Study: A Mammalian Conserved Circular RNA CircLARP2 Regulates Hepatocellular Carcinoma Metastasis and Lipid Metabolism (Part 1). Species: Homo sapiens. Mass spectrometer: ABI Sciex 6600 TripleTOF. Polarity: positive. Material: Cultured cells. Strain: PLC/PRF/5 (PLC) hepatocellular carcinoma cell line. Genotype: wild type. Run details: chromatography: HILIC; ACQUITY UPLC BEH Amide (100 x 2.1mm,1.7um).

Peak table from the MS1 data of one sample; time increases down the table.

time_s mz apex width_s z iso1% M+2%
301 822.043 3.8e3 7 - - -
301 974.508 3.7e3 6 - - -
301 744.001 3.7e3 3 - - -
301 892.508 3.6e3 4 - - -
301 800.056 3.1e3 5 - - -
301 1179.517 3.0e3 7 - - -
301 848.001 2.9e3 3 - - -
301 508.987 2.6e3 7 - - -
302 736.065 1.6e4 5 1 21 -
302 128.952 1.6e4 4 - - -
302 750.025 1.4e4 6 1 31 -
302 914.031 1.4e4 5 1 28 -
302 810.001 9.8e3 7 - - -
302 226.985 8.2e3 5 - - -
302 769.006 6.8e3 5 - - -
302 904.045 6.0e3 3 - - -
302 472.051 4.2e3 7 - - -
302 751.022 3.8e3 7 - - -
302 703.972 3.7e3 5 - - -
302 1138.011 3.4e3 7 - - -
302 882.061 3.1e3 5 - - -
302 986.049 2.5e3 7 - - -
302 964.061 2.5e3 5 - - -
302 616.053 2.4e3 3 - - -
303 504.016 1.9e4 5 1 18 -
303 292.956 1.8e4 5 - - -
303 832.029 1.3e4 5 1 32 -
303 70.064 1.3e4 5 - - -
303 996.034 7.1e3 4 1 49 43
303 1168.036 6.5e3 9 - - -
303 933.007 6.3e3 8 2 66 -
303 422.014 5.5e3 5 - - -
303 1078.028 5.5e3 5 - - -
303 1004.022 5.1e3 6 - - -
303 709.105 4.6e3 7 - - -
303 805.069 3.7e3 4 - - -
303 919.528 3.4e3 5 2 111 -
303 309.049 2.9e3 5 - - -
303 636.508 2.8e3 4 - - -
303 1006.025 2.7e3 3 - - -
303 590.993 2.3e3 5 - - -
303 668.021 1.6e4 4 1 33 -
303 297.076 1.5e4 5 - - -
303 395.056 1.1e4 4 - - -
303 641.064 9.7e3 5 1 32 -
303 381.095 9.0e3 6 - - -
303 391.052 8.5e3 5 - - -
303 844.136 8.0e3 2 - - -
303 434.123 7.1e3 3 - - -
303 559.058 7.0e3 4 - - -
303 1015.510 5.7e3 3 - - -
303 138.052 5.2e3 5 - - -
303 1199.104 5.0e3 4 - - -
303 723.059 4.4e3 3 - - -
303 243.095 4.1e3 5 - - -
303 840.021 4.1e3 4 - - -
303 867.975 4.0e3 10 - - -
303 878.526 4.0e3 5 - - -
303 323.035 4.0e3 5 - - -
303 1001.524 3.6e3 5 - - -
303 735.168 3.3e3 3 - - -
303 759.512 3.2e3 7 - - -
303 1160.046 3.1e3 6 - - -
303 810.509 3.0e3 5 - - -
303 1021.572 3.0e3 4 - - -
303 887.069 2.9e3 3 - - -
303 1124.533 2.8e3 4 - - -
303 955.115 2.8e3 4 - - -
303 829.007 2.3e3 6 - - -
304 871.099 1.8e4 5 1 26 16
304 993.542 1.7e4 7 - - -
304 871.049 9.7e3 5 - - -
304 1117.101 7.5e3 4 1 42 -
304 922.017 4.1e3 7 - - -
304 1185.069 3.9e3 4 - - -
304 800.514 3.2e3 7 - - -
304 885.516 3.2e3 4 - - -
304 463.097 3.1e3 4 - - -
304 159.544 2.7e3 5 - - -
304 718.054 2.6e3 3 - - -
305 789.094 2.3e4 5 1 35 18
305 911.536 1.8e4 4 1 34 -
305 952.536 1.6e4 7 2 69 -
305 953.094 1.6e4 5 - - -
305 461.083 1.3e4 4 - - -
305 1157.544 1.0e4 7 - - -
305 680.129 1.0e4 4 - - -
305 789.041 8.1e3 6 - - -
305 939.066 7.2e3 3 - - -
305 1021.054 6.5e3 4 1 40 -
305 775.045 5.5e3 5 - - -
305 1086.025 4.9e3 8 - - -
305 789.532 4.7e3 5 - - -
305 1103.072 4.2e3 5 - - -
305 1036.102 4.0e3 5 - - -
305 816.558 3.3e3 4 - - -
305 500.992 3.2e3 6 - - -
305 1062.567 3.1e3 3 - - -
305 568.492 3.0e3 5 - - -
305 1162.037 2.5e3 4 3 112 -
